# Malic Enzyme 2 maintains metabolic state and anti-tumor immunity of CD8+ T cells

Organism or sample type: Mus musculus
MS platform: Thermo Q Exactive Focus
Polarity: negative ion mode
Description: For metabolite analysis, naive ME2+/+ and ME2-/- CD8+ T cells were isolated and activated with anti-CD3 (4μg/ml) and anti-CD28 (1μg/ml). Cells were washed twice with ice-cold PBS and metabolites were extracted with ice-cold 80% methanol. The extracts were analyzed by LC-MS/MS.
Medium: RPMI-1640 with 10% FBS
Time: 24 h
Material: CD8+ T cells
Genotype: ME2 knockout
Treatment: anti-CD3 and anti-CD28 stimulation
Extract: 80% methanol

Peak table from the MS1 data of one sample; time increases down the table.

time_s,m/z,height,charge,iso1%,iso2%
1416,76.970,1.6e6,-,-,-
1416,174.993,9.5e5,-,-,-
1416,96.970,6.9e5,-,-,-
1416,73.030,5.2e5,-,-,-
1417,75.009,1.6e6,-,-,-
1417,115.040,8.7e5,-,-,-
1418,98.025,9.2e5,-,-,-
1418,85.004,6.5e5,-,-,-
1418,166.984,6.0e5,-,-,-
1419,178.984,2.7e5,-,-,-
1423,154.948,2.1e6,-,-,-
1423,75.009,1.5e6,-,-,-
1423,176.984,7.2e5,-,-,-
1423,85.004,5.7e5,-,-,-
1423,179.038,3.5e5,-,-,-
1424,155.002,1.0e6,-,-,-
1424,96.970,7.0e5,-,-,-
1424,194.940,2.0e5,-,-,-
1428,85.004,5.6e5,-,-,-
1429,75.009,1.3e6,-,-,-
1429,121.030,9.6e5,-,-,-
1431,202.988,4.4e5,-,-,-
1433,155.002,1.0e6,-,-,-
1433,203.023,1.6e5,-,-,-
1434,75.009,1.6e6,-,-,-
1434,83.025,1.0e6,-,-,-
1434,85.004,7.6e5,-,-,-
1435,178.984,2.7e5,-,-,-
1435,202.027,1.3e5,-,-,-
1436,199.171,9.5e5,-,-,-
1436,115.040,7.8e5,-,-,-
1436,86.025,2.1e5,-,-,-
1439,204.971,2.0e5,-,-,-
1440,115.040,8.1e5,-,-,-
1440,194.940,2.1e5,-,-,-
1441,155.002,1.0e6,-,-,-
1441,72.993,4.8e5,-,-,-
1442,166.984,6.2e5,-,-,-
1445,121.030,9.6e5,-,-,-
1445,83.025,9.3e5,-,-,-
